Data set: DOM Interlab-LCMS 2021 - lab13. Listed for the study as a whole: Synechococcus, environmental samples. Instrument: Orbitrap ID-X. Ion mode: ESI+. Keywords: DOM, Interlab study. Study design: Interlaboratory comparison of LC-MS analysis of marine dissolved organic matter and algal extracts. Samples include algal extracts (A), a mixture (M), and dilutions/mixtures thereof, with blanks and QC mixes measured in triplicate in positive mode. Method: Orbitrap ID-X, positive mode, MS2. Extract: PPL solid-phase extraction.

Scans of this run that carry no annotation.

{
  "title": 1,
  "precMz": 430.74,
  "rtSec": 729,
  "mz_values": [349.58,381.64,303.53,345.58,363.61,311.60,109.21,331.56,95.18,335.59],
  "intensity_values": [999,873,774,416,350,335,328,323,321,296]
}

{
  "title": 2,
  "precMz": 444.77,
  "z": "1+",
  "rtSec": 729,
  "mz_values": [315.49,427.73,89.15,133.22,121.18,165.25,444.68,316.50,277.49,399.65],
  "intensity_values": [999,694,374,357,327,314,208,167,167,162]
}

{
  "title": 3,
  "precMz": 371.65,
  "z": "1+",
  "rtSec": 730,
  "mz_values": [321.56,331.51,81.15,109.21,371.61,95.18,303.53,371.59,121.22,371.55],
  "intensity_values": [999,670,538,527,520,496,483,436,316,311]
}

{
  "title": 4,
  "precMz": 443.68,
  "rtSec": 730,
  "mz_values": [443.68,315.49,427.73,89.15,399.65,443.87,299.46,199.27,165.25,121.18],
  "intensity_values": [999,619,440,357,330,270,267,217,186,162]
}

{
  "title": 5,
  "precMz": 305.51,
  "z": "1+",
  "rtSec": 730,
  "mz_values": [273.46,119.20,161.26,245.43,133.23,305.51,274.46,105.17,255.43,143.23],
  "intensity_values": [999,304,201,166,109,109,70,66,56,55]
}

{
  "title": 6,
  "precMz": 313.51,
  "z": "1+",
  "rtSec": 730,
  "mz_values": [249.40,281.45,207.34,263.46,313.55,281.49,250.40,165.25,135.25,299.52],
  "intensity_values": [999,394,290,188,119,111,71,69,55,54]
}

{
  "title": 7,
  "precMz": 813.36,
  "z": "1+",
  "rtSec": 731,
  "mz_values": [313.58,552.05,314.59,553.05,539.82,239.47,540.83,465.71,421.65,95.18],
  "intensity_values": [999,377,278,237,136,71,62,45,41,38]
}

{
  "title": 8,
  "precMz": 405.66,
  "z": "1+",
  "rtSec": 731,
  "mz_values": [405.66,149.17,405.63,109.21,365.50,127.24,271.46,173.54,95.18,405.70],
  "intensity_values": [999,245,145,92,89,85,69,61,56,56]
}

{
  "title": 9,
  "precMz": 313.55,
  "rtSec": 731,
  "mz_values": [249.40,207.34,263.46,281.45,281.49,250.40,313.55,165.25,165.29,299.52],
  "intensity_values": [999,381,371,366,164,141,123,100,96,94]
}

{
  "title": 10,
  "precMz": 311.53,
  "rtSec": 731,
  "mz_values": [279.47,261.44,81.15,109.21,153.24,95.18,251.45,233.42,311.47,297.50],
  "intensity_values": [999,766,506,494,473,457,450,401,347,321]
}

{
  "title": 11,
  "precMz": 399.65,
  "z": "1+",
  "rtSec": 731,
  "mz_values": [199.27,300.46,200.27,299.46,143.15,83.17,101.20,99.08,271.42,301.47],
  "intensity_values": [999,747,508,345,166,160,146,144,97,87]
}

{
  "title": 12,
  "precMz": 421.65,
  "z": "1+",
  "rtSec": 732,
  "mz_values": [421.65,321.46,147.13,221.27,203.25,322.47,141.23,421.70,222.28,121.09],
  "intensity_values": [999,287,226,96,44,28,10,10,5,4]
}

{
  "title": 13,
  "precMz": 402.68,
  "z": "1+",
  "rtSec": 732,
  "mz_values": [303.50,335.55,293.50,261.44,304.50,321.52,336.56,275.47,353.58,367.61],
  "intensity_values": [999,615,260,246,185,164,125,111,108,86]
}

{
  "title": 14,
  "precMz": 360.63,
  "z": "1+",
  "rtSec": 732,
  "mz_values": [265.48,279.47,233.42,311.53,215.39,261.44,95.18,109.21,81.15,153.24],
  "intensity_values": [999,603,527,501,466,316,295,294,286,182]
}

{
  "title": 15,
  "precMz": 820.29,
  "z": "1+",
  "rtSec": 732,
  "mz_values": [421.65,422.65,321.46,147.13,221.27,173.55,173.54,322.47,203.25,421.62],
  "intensity_values": [999,324,137,85,40,37,27,25,13,12]
}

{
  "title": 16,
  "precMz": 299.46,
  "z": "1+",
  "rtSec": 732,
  "mz_values": [57.13,199.27,249.43,285.49,299.46,83.17,203.38,267.46,121.22,221.41],
  "intensity_values": [999,888,745,619,453,366,307,305,260,252]
}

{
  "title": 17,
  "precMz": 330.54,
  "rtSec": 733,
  "mz_values": [169.27,229.35,270.46,263.46,246.40,281.49,186.32,127.18,135.25,330.54],
  "intensity_values": [999,389,239,205,175,159,111,94,92,77]
}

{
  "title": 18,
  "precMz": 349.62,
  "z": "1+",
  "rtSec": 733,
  "mz_values": [349.62,349.58,291.56,95.18,123.24,317.53,273.53,69.14,109.21,249.50],
  "intensity_values": [999,196,133,107,98,97,96,96,93,88]
}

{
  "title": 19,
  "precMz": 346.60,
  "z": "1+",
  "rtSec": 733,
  "mz_values": [283.47,265.44,237.42,297.50,209.40,247.41,155.26,109.21,95.18,143.25],
  "intensity_values": [999,986,635,578,448,397,296,274,273,255]
}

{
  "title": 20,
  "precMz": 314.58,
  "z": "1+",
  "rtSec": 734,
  "mz_values": [282.52,130.29,314.58,254.50,264.47,107.19,95.18,81.15,283.45,97.20],
  "intensity_values": [999,723,405,222,148,123,104,95,87,84]
}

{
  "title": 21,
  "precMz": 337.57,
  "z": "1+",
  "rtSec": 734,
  "mz_values": [305.51,137.20,95.18,259.46,173.54,81.15,121.22,109.21,147.26,277.49],
  "intensity_values": [999,817,282,207,200,186,171,165,163,161]
}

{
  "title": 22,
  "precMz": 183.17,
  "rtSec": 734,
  "mz_values": [119.09,114.08,142.12,59.99,101.06,142.10,132.10,155.14,57.00,73.01],
  "intensity_values": [999,876,768,306,262,163,161,156,148,86]
}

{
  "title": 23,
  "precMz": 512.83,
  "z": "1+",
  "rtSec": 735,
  "mz_values": [327.53,89.15,133.22,363.67,283.45,177.29,512.78,107.19,512.93,109.21],
  "intensity_values": [999,968,928,315,213,207,162,128,126,118]
}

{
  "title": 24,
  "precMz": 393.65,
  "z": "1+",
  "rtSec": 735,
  "mz_values": [393.65,173.54,393.59,195.32,206.36,89.15,393.62,95.18,173.55,109.21],
  "intensity_values": [999,115,87,75,73,65,59,55,55,52]
}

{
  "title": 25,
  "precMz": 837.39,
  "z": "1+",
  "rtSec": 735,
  "mz_values": [313.58,337.61,576.07,314.59,173.55,577.08,539.82,338.61,263.50,173.54],
  "intensity_values": [999,439,322,314,276,269,174,145,118,115]
}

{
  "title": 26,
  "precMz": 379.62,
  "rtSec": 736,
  "mz_values": [379.62,244.40,243.40,173.54,109.21,95.18,379.56,121.22,379.66,250.33],
  "intensity_values": [999,793,449,198,160,149,138,138,130,129]
}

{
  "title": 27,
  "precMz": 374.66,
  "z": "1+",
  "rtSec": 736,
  "mz_values": [235.40,267.46,335.55,299.52,263.43,97.20,157.28,295.48,125.22,185.34],
  "intensity_values": [999,716,674,499,351,332,320,302,300,300]
}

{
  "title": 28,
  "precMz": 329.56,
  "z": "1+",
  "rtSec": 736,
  "mz_values": [283.47,169.27,265.44,209.40,229.35,111.15,246.40,270.46,237.42,284.48],
  "intensity_values": [999,457,300,280,247,210,203,200,157,123]
}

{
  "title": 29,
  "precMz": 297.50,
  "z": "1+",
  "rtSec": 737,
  "mz_values": [265.44,111.15,209.40,283.47,95.18,237.42,81.15,109.21,121.22,107.19],
  "intensity_values": [999,767,710,703,549,396,329,319,292,272]
}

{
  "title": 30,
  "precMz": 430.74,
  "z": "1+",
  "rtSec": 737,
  "mz_values": [349.58,381.64,303.53,331.55,363.61,350.59,95.18,109.21,382.65,81.15],
  "intensity_values": [999,421,384,336,245,160,133,122,100,95]
}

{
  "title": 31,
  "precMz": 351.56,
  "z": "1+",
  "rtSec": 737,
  "mz_values": [351.56,351.60,319.54,173.54,95.18,301.51,109.21,333.57,81.15,121.22],
  "intensity_values": [999,134,46,38,35,32,31,31,30,28]
}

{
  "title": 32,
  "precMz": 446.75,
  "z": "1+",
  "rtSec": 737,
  "mz_values": [365.59,397.65,173.54,109.21,95.18,121.22,428.74,227.35,81.15,195.29],
  "intensity_values": [999,811,716,649,611,559,559,546,514,510]
}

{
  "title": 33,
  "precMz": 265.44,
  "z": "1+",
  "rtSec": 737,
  "mz_values": [95.18,67.12,81.15,109.21,111.15,265.44,121.22,135.25,265.42,83.13],
  "intensity_values": [999,955,756,551,490,485,263,254,254,234]
}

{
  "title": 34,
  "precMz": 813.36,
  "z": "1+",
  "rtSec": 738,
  "mz_values": [313.58,552.05,314.59,553.05,539.82,239.47,540.83,95.18,465.71,173.55],
  "intensity_values": [999,385,307,272,172,91,68,40,38,32]
}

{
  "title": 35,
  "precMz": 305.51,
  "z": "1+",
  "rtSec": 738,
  "mz_values": [273.46,305.51,161.26,245.43,119.20,133.23,305.55,95.18,107.19,175.29],
  "intensity_values": [999,267,261,175,120,101,93,89,84,75]
}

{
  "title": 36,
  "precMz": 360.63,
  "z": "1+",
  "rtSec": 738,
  "mz_values": [265.48,233.42,215.39,311.53,95.18,81.15,279.47,261.44,109.21,135.25],
  "intensity_values": [999,401,381,364,327,247,227,216,210,203]
}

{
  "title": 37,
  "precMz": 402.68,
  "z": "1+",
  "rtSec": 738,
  "mz_values": [137.20,173.25,353.58,127.20,95.18,155.22,81.15,371.61,109.21,173.54],
  "intensity_values": [999,787,768,663,577,577,564,549,425,424]
}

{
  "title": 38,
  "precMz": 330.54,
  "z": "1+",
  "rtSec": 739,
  "mz_values": [263.46,169.27,90.14,229.35,270.46,246.40,299.52,235.44,173.54,295.52],
  "intensity_values": [999,957,501,429,345,285,220,211,181,179]
}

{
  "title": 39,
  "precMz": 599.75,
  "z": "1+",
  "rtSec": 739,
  "mz_values": [251.30,291.37,599.91,173.54,292.37,349.47,252.30,599.87,263.31,413.65],
  "intensity_values": [999,905,457,199,154,145,120,107,93,79]
}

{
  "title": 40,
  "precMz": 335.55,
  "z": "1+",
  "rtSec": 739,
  "mz_values": [335.55,303.50,109.21,121.22,95.18,81.15,123.24,335.59,107.19,275.47],
  "intensity_values": [999,141,136,98,90,87,85,82,77,76]
}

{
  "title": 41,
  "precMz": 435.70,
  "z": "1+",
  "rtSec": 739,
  "mz_values": [435.70,435.74,435.65,121.22,95.18,435.67,109.21,173.55,387.60,403.65],
  "intensity_values": [999,140,95,64,60,58,54,46,45,41]
}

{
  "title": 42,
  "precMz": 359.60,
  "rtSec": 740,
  "mz_values": [265.48,311.53,279.47,203.33,297.50,215.39,233.42,95.18,125.22,83.17],
  "intensity_values": [999,559,489,414,403,399,396,374,362,325]
}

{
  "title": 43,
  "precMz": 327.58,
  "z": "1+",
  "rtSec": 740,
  "mz_values": [277.49,295.52,95.18,327.52,69.14,327.71,109.21,81.15,107.19,83.17],
  "intensity_values": [999,660,583,528,408,385,376,364,336,310]
}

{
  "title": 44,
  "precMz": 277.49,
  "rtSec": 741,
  "mz_values": [277.49,277.45,121.22,217.37,107.19,93.16,245.40,135.25,137.20,81.15],
  "intensity_values": [999,382,363,330,292,287,285,279,271,248]
}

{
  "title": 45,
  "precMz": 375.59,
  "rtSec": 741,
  "mz_values": [189.30,203.33,335.55,345.57,217.36,83.17,125.22,111.19,157.24,139.25],
  "intensity_values": [999,648,441,410,312,250,248,212,175,173]
}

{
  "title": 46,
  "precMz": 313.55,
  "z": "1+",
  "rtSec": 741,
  "mz_values": [263.46,235.44,281.49,217.41,264.47,245.43,95.18,299.52,165.29,81.15],
  "intensity_values": [999,176,109,95,88,69,54,54,54,48]
}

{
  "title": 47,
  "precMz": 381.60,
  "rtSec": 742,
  "mz_values": [381.60,381.64,173.54,133.23,349.58,137.23,95.18,109.21,121.22,331.56],
  "intensity_values": [999,154,140,99,93,85,85,84,80,77]
}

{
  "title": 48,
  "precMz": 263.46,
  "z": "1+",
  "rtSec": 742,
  "mz_values": [263.42,263.46,235.44,207.30,81.15,95.18,151.18,217.41,245.43,227.40],
  "intensity_values": [999,757,276,262,201,186,156,142,138,137]
}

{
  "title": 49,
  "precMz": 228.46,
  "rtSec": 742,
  "mz_values": [228.46,120.09,164.13,143.13,142.12,119.09,130.29,173.54,187.17,173.55],
  "intensity_values": [999,616,264,251,196,191,190,175,175,150]
}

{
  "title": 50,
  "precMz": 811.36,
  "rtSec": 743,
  "mz_values": [811.36,133.22,89.15,291.52,247.45,795.32,177.29,794.32,121.18,87.13],
  "intensity_values": [999,882,653,589,398,361,315,313,191,174]
}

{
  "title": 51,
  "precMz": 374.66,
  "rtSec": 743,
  "mz_values": [325.56,187.32,123.24,201.35,109.21,279.51,95.18,81.15,215.38,307.53],
  "intensity_values": [999,725,608,589,530,505,455,372,348,276]
}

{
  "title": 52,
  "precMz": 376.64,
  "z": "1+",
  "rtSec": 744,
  "mz_values": [129.15,185.26,259.41,243.40,117.17,229.37,173.54,215.34,186.27,347.57],
  "intensity_values": [999,732,235,182,121,92,92,89,76,73]
}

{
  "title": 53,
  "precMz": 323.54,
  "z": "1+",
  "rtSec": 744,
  "mz_values": [291.48,263.46,235.40,292.49,217.41,109.21,95.18,207.34,69.14,151.23],
  "intensity_values": [999,523,329,128,87,72,71,68,67,63]
}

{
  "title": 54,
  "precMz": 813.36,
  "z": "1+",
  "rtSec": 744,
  "mz_values": [313.58,552.05,553.06,314.59,539.82,239.47,540.83,173.54,465.71,95.18],
  "intensity_values": [999,427,279,270,174,85,71,60,51,34]
}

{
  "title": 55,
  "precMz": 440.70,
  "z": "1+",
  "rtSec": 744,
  "mz_values": [163.24,243.40,105.14,125.22,203.33,244.40,164.24,149.21,97.20,173.54],
  "intensity_values": [999,802,209,123,91,85,76,57,56,48]
}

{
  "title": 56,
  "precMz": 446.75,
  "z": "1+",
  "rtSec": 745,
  "mz_values": [365.59,397.65,241.38,255.41,227.35,95.18,347.60,366.60,191.30,121.22],
  "intensity_values": [999,585,334,324,312,243,237,208,203,190]
}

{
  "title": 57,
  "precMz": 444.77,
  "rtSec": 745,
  "mz_values": [363.61,395.67,317.56,95.18,109.21,81.15,359.61,121.22,377.64,225.37],
  "intensity_values": [999,712,413,362,357,330,272,255,246,218]
}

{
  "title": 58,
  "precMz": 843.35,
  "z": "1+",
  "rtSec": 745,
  "mz_values": [313.58,483.85,245.38,227.35,484.85,314.59,189.30,173.54,246.39,228.36],
  "intensity_values": [999,948,875,704,647,359,251,186,127,104]
}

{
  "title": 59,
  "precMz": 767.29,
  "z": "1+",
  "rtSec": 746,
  "mz_values": [767.29,133.22,89.15,750.25,291.52,173.54,247.45,751.25,177.29,87.13],
  "intensity_values": [999,657,533,485,460,421,325,325,222,165]
}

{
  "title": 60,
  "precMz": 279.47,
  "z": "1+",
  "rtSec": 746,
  "mz_values": [279.37,219.27,279.47,149.17,95.18,81.15,125.18,209.40,279.41,279.51],
  "intensity_values": [999,465,285,163,122,97,92,82,82,76]
}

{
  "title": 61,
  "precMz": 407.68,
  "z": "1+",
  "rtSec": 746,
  "mz_values": [407.68,407.64,224.39,195.32,133.23,89.15,216.35,173.54,206.36,109.21],
  "intensity_values": [999,264,78,61,50,48,46,46,42,39]
}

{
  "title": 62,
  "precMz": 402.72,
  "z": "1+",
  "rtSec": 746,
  "mz_values": [335.55,335.59,303.50,367.65,371.61,95.18,317.56,353.58,307.57,81.15],
  "intensity_values": [999,852,560,511,469,467,445,441,368,314]
}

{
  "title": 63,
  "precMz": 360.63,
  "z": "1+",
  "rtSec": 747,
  "mz_values": [297.50,279.47,311.53,209.40,298.51,251.45,261.44,280.48,312.53,283.51],
  "intensity_values": [999,600,282,207,160,148,121,88,59,57]
}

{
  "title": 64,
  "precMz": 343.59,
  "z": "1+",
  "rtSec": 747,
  "mz_values": [279.47,297.50,295.52,209.40,95.18,261.44,277.49,251.45,109.21,81.15],
  "intensity_values": [999,775,585,348,273,266,213,196,195,179]
}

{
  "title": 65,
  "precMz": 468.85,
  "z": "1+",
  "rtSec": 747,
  "mz_values": [283.46,89.15,133.22,177.29,284.46,451.81,468.85,239.39,109.21,195.32],
  "intensity_values": [999,640,493,156,132,77,73,67,54,49]
}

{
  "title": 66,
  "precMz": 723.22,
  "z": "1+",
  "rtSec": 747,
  "mz_values": [89.15,723.22,133.22,291.52,706.18,247.45,177.29,707.18,87.13,85.19],
  "intensity_values": [999,907,862,576,527,401,319,287,251,173]
}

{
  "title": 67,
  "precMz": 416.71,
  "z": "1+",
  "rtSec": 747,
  "mz_values": [349.58,317.53,385.64,201.31,339.59,109.21,95.18,173.54,141.23,127.20],
  "intensity_values": [999,624,559,481,465,417,400,369,353,345]
}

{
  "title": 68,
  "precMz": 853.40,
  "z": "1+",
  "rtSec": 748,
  "mz_values": [593.09,592.09,313.58,353.62,314.59,279.51,354.62,280.51,109.21,539.82],
  "intensity_values": [999,937,657,272,193,168,90,75,66,62]
}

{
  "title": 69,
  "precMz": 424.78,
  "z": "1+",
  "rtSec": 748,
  "mz_values": [239.39,89.15,133.22,240.39,177.29,407.74,195.32,151.25,71.16,173.54],
  "intensity_values": [999,458,407,80,69,55,49,37,28,26]
}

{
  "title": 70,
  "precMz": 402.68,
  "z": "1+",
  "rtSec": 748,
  "mz_values": [335.55,303.50,335.59,95.18,353.58,371.61,109.21,275.47,317.56,141.23],
  "intensity_values": [999,519,419,273,267,263,259,241,238,227]
}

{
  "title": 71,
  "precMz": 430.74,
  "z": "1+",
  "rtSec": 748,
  "mz_values": [349.58,331.56,363.61,303.53,381.64,321.56,350.59,430.75,395.67,335.59],
  "intensity_values": [999,829,606,320,312,225,183,174,158,157]
}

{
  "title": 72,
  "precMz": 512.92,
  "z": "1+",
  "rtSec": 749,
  "mz_values": [327.53,133.22,89.15,177.29,512.81,173.54,328.53,495.88,512.92,109.21],
  "intensity_values": [999,826,743,217,216,182,155,129,110,104]
}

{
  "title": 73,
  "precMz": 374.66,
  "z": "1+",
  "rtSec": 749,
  "mz_values": [294.51,326.56,276.48,280.51,95.18,344.59,129.22,266.48,248.46,109.21],
  "intensity_values": [999,761,467,419,226,221,213,203,201,157]
}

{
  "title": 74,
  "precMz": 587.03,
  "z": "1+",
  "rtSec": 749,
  "mz_values": [89.15,133.22,569.99,173.54,587.04,177.29,571.00,586.88,85.19,586.93],
  "intensity_values": [999,552,491,348,330,217,203,160,135,117]
}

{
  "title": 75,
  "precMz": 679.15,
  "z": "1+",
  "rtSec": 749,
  "mz_values": [89.15,482.83,663.11,133.22,311.57,312.57,245.38,227.35,664.12,291.52],
  "intensity_values": [999,967,953,899,739,714,630,500,420,382]
}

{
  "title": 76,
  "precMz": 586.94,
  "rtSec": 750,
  "mz_values": [89.15,133.22,587.03,569.99,177.29,586.93,570.99,173.54,586.88,371.59],
  "intensity_values": [999,733,437,427,218,214,209,205,191,166]
}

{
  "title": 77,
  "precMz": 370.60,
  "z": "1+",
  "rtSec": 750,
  "mz_values": [370.60,328.55,321.56,215.39,303.53,109.21,95.18,173.54,329.53,81.15],
  "intensity_values": [999,253,88,83,81,75,73,73,65,60]
}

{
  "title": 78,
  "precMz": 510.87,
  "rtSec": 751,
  "mz_values": [313.58,173.54,331.61,314.59,95.18,109.21,239.47,163.24,123.24,510.79],
  "intensity_values": [999,362,338,271,259,226,201,194,174,172]
}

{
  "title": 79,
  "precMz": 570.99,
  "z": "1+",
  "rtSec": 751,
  "mz_values": [227.43,371.60,89.15,133.22,571.02,228.43,372.60,177.29,109.21,81.15],
  "intensity_values": [999,832,745,648,213,180,140,125,100,96]
}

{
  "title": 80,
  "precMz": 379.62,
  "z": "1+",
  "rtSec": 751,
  "mz_values": [379.62,195.32,89.15,133.22,379.66,173.54,71.16,177.29,151.25,95.18],
  "intensity_values": [999,453,161,108,57,27,26,23,23,22]
}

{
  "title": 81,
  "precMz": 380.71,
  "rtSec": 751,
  "mz_values": [195.32,89.15,133.22,380.63,196.32,177.29,151.25,71.16,363.67,107.18],
  "intensity_values": [999,472,283,210,69,56,54,44,41,34]
}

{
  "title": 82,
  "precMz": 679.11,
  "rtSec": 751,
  "mz_values": [311.57,481.83,245.38,227.35,679.15,89.15,133.22,482.83,291.52,662.11],
  "intensity_values": [999,995,838,687,458,435,379,358,268,254]
}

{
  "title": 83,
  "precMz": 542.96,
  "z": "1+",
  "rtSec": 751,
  "mz_values": [89.15,133.22,525.92,542.96,542.85,177.29,526.93,371.60,327.52,85.19],
  "intensity_values": [999,789,342,283,283,235,234,214,174,160]
}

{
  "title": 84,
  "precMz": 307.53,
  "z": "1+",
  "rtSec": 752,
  "mz_values": [275.47,307.53,247.45,307.57,95.18,109.21,121.22,81.15,107.19,163.27],
  "intensity_values": [999,388,358,267,243,204,197,185,167,158]
}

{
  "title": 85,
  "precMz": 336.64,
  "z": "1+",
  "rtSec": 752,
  "mz_values": [151.25,89.15,109.21,71.16,133.22,87.13,305.51,319.58,85.19,101.16],
  "intensity_values": [999,564,126,114,105,103,74,66,66,61]
}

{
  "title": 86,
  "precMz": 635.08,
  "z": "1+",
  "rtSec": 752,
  "mz_values": [635.08,89.15,133.22,618.04,291.52,247.45,619.04,121.18,177.29,165.25],
  "intensity_values": [999,874,820,686,506,378,366,248,246,199]
}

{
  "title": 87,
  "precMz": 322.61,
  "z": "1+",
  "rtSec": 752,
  "mz_values": [151.25,89.15,71.16,85.19,133.22,192.33,290.50,291.48,164.27,305.57],
  "intensity_values": [999,600,200,122,117,73,60,59,49,43]
}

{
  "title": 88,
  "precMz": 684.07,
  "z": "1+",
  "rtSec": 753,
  "mz_values": [684.07,684.01,109.17,173.54,137.23,157.26,109.21,429.60,159.27,139.21],
  "intensity_values": [999,268,100,96,85,85,83,81,80,78]
}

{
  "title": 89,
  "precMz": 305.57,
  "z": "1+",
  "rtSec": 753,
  "mz_values": [89.15,151.25,71.16,305.56,273.46,59.11,85.19,133.22,130.22,173.55],
  "intensity_values": [999,718,598,289,236,223,203,159,126,122]
}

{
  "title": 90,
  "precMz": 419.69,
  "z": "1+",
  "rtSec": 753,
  "mz_values": [185.30,171.31,215.34,95.18,157.28,227.43,229.37,109.21,135.25,69.14],
  "intensity_values": [999,730,485,368,311,289,241,179,161,152]
}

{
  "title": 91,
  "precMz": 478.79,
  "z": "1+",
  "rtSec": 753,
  "mz_values": [478.80,369.61,429.69,478.76,121.22,147.26,443.72,461.75,81.15,95.18],
  "intensity_values": [999,616,340,254,229,227,215,215,213,207]
}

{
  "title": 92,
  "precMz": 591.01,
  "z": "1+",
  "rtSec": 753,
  "mz_values": [573.97,89.15,133.22,591.01,291.52,574.97,247.45,177.29,121.18,165.25],
  "intensity_values": [999,944,908,792,700,490,397,314,259,243]
}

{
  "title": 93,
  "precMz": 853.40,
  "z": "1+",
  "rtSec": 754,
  "mz_values": [593.09,592.08,313.58,353.62,173.54,314.59,279.51,173.55,354.62,233.46],
  "intensity_values": [999,935,747,307,208,199,158,129,110,71]
}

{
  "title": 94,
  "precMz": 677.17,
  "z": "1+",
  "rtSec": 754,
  "mz_values": [284.58,460.78,677.17,461.79,285.58,266.55,95.18,326.63,500.96,240.51],
  "intensity_values": [999,807,623,209,156,142,117,105,77,76]
}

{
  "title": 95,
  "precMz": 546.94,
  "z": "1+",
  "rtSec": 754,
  "mz_values": [529.90,89.15,133.22,291.52,530.90,546.94,403.63,247.45,121.18,165.25],
  "intensity_values": [999,906,781,590,583,473,431,397,359,287]
}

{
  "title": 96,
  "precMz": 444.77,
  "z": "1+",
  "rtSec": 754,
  "mz_values": [363.61,345.58,395.67,377.64,317.56,95.18,364.62,81.15,409.70,121.22],
  "intensity_values": [999,765,612,532,531,218,198,179,176,163]
}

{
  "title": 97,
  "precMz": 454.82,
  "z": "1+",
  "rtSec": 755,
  "mz_values": [89.15,437.78,133.22,283.46,177.29,438.78,163.24,71.16,85.19,239.39],
  "intensity_values": [999,936,599,305,251,233,222,207,180,117]
}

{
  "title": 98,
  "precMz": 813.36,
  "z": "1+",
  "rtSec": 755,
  "mz_values": [313.58,552.05,314.59,553.06,539.82,173.54,239.47,540.83,465.71,95.18],
  "intensity_values": [999,361,270,267,130,91,82,57,50,49]
}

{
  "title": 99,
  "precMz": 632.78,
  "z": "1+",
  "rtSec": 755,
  "mz_values": [415.45,359.38,223.28,355.42,285.29,371.47,357.40,114.19,431.50,299.36],
  "intensity_values": [999,918,833,783,713,644,584,490,404,402]
}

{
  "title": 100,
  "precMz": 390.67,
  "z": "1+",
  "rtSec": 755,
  "mz_values": [203.33,217.36,125.22,97.20,139.25,359.60,121.22,185.30,69.14,327.61],
  "intensity_values": [999,567,516,386,364,334,248,224,202,193]
}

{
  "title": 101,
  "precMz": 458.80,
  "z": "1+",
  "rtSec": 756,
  "mz_values": [315.49,441.76,89.15,133.22,121.18,165.25,71.16,442.76,291.52,409.70],
  "intensity_values": [999,735,460,347,342,303,233,197,196,178]
}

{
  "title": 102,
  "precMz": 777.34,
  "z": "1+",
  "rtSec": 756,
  "mz_values": [133.22,777.34,591.94,89.15,177.29,592.95,173.54,87.13,130.21,309.50],
  "intensity_values": [999,706,695,639,332,310,216,87,85,57]
}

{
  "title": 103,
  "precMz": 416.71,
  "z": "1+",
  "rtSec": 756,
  "mz_values": [201.31,401.61,173.54,129.18,121.22,227.35,111.15,95.18,81.15,245.42],
  "intensity_values": [999,580,555,490,483,482,482,479,458,410]
}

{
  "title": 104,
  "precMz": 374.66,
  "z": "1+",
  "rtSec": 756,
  "mz_values": [185.30,95.18,179.28,133.23,245.42,203.33,217.36,101.16,227.43,151.26],
  "intensity_values": [999,996,772,761,577,556,485,465,460,460]
}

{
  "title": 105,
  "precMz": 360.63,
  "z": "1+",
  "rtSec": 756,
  "mz_values": [297.50,279.47,311.53,223.43,298.51,251.45,111.15,261.44,95.18,121.22],
  "intensity_values": [999,282,200,167,158,150,108,75,61,57]
}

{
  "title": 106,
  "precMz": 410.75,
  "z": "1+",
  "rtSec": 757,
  "mz_values": [89.15,393.71,133.22,239.39,71.16,85.19,394.72,177.29,173.54,195.32],
  "intensity_values": [999,899,618,421,211,195,187,126,123,89]
}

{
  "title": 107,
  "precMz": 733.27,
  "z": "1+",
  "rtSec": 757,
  "mz_values": [89.15,133.22,547.88,733.27,177.29,548.88,87.13,221.36,134.22,90.15],
  "intensity_values": [999,856,552,454,281,204,111,63,57,53]
}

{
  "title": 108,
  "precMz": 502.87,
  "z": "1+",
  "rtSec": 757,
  "mz_values": [485.83,89.15,359.56,133.22,291.52,165.25,486.83,121.18,247.45,71.16],
  "intensity_values": [999,878,763,673,472,456,451,450,301,267]
}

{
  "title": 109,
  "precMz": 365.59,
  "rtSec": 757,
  "mz_values": [365.59,349.64,89.15,195.32,133.22,365.63,85.19,71.16,347.60,95.18],
  "intensity_values": [999,730,688,481,303,299,121,121,107,93]
}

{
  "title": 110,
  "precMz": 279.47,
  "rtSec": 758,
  "mz_values": [279.37,219.27,95.18,81.15,67.12,201.25,279.51,109.21,121.22,279.47],
  "intensity_values": [999,381,129,117,106,90,73,64,61,59]
}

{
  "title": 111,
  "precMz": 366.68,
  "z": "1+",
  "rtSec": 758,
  "mz_values": [89.15,349.64,195.32,133.22,71.16,85.19,350.65,130.22,177.29,366.60],
  "intensity_values": [999,786,622,453,202,201,166,103,101,91]
}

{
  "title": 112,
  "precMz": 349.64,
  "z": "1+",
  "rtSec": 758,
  "mz_values": [89.15,349.58,133.22,195.32,71.16,85.19,317.53,151.25,349.64,173.54],
  "intensity_values": [999,635,432,338,223,189,170,156,124,96]
}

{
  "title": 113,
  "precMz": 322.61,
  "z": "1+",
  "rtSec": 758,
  "mz_values": [151.25,89.15,305.57,133.22,71.16,85.19,130.22,291.48,306.58,107.18],
  "intensity_values": [999,935,446,289,262,208,86,70,56,48]
}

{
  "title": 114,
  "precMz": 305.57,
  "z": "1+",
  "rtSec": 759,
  "mz_values": [89.15,151.25,71.16,85.19,133.22,305.56,107.18,305.51,273.46,130.22],
  "intensity_values": [999,452,277,206,184,59,49,43,43,41]
}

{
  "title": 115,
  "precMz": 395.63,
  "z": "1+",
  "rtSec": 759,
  "mz_values": [395.63,395.67,109.21,81.15,89.15,95.18,195.32,345.58,135.25,69.14],
  "intensity_values": [999,227,101,76,74,74,64,60,51,49]
}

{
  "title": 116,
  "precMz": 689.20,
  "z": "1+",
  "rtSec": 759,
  "mz_values": [89.15,133.22,503.81,689.20,177.29,504.81,87.13,130.22,221.36,134.22],
  "intensity_values": [999,895,707,421,255,227,104,73,65,48]
}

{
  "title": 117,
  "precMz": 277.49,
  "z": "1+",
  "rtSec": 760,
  "mz_values": [277.49,249.47,93.16,81.15,173.54,95.18,109.21,107.19,231.44,121.22],
  "intensity_values": [999,351,169,167,158,141,132,128,116,113]
}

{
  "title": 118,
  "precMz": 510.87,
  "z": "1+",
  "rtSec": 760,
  "mz_values": [327.53,314.59,89.15,133.22,332.62,313.58,177.29,240.48,239.47,495.88],
  "intensity_values": [999,622,602,564,267,258,165,132,112,106]
}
